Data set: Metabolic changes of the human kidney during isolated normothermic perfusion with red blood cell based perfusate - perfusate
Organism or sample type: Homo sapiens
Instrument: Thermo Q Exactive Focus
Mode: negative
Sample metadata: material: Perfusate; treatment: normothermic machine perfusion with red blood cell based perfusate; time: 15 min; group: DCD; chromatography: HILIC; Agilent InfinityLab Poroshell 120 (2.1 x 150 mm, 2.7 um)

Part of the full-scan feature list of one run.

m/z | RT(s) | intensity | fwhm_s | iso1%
332.096 | 497 | 6.6e4 | 7 | -
280.092 | 497 | 5.3e4 | 40 | -
210.038 | 497 | 1.8e5 | 8 | 10
138.860 | 497 | 5.7e4 | 110 | -
278.092 | 498 | 1.4e5 | 41 | -
213.012 | 498 | 6.0e4 | 8 | -
125.900 | 498 | 3.8e4 | 2 | -
450.147 | 498 | 3.6e4 | 28 | -
181.007 | 498 | 9.9e4 | 11 | -
281.997 | 498 | 6.1e4 | 28 | -
315.142 | 498 | 4.7e4 | 9 | -
560.205 | 498 | 3.8e4 | 14 | -
224.096 | 498 | 3.2e4 | 11 | -
129.032 | 499 | 5.9e4 | 7 | -
71.014 | 499 | 1.7e5 | 7 | -
373.141 | 499 | 2.5e5 | 23 | -
415.121 | 499 | 1.7e5 | 7 | 18
561.201 | 499 | 7.2e4 | 18 | -
228.960 | 499 | 4.0e4 | 7 | -
209.064 | 499 | 4.0e4 | 20 | -
306.993 | 500 | 1.1e5 | 47 | -
178.944 | 500 | 4.3e4 | 20 | -
125.900 | 500 | 4.2e4 | 3 | -
107.016 | 500 | 3.2e4 | 101 | -
84.009 | 501 | 2.4e5 | 63 | -
119.000 | 501 | 4.0e4 | 19 | -
432.136 | 502 | 5.3e4 | 26 | -
310.149 | 502 | 4.0e4 | 19 | -
125.900 | 502 | 4.1e4 | 4 | -
279.002 | 502 | 3.2e4 | 19 | -
383.134 | 503 | 8.7e4 | 7 | -
312.165 | 503 | 6.0e4 | 30 | -
127.076 | 503 | 5.7e4 | 10 | -
71.014 | 504 | 1.2e5 | 1 | -
215.129 | 504 | 5.9e4 | 7 | -
215.103 | 504 | 3.1e4 | 9 | -
165.075 | 505 | 9.8e4 | 19 | -
71.014 | 505 | 1.1e5 | 4 | -
326.087 | 506 | 2.4e5 | 9 | 18
368.138 | 506 | 9.4e4 | 8 | -
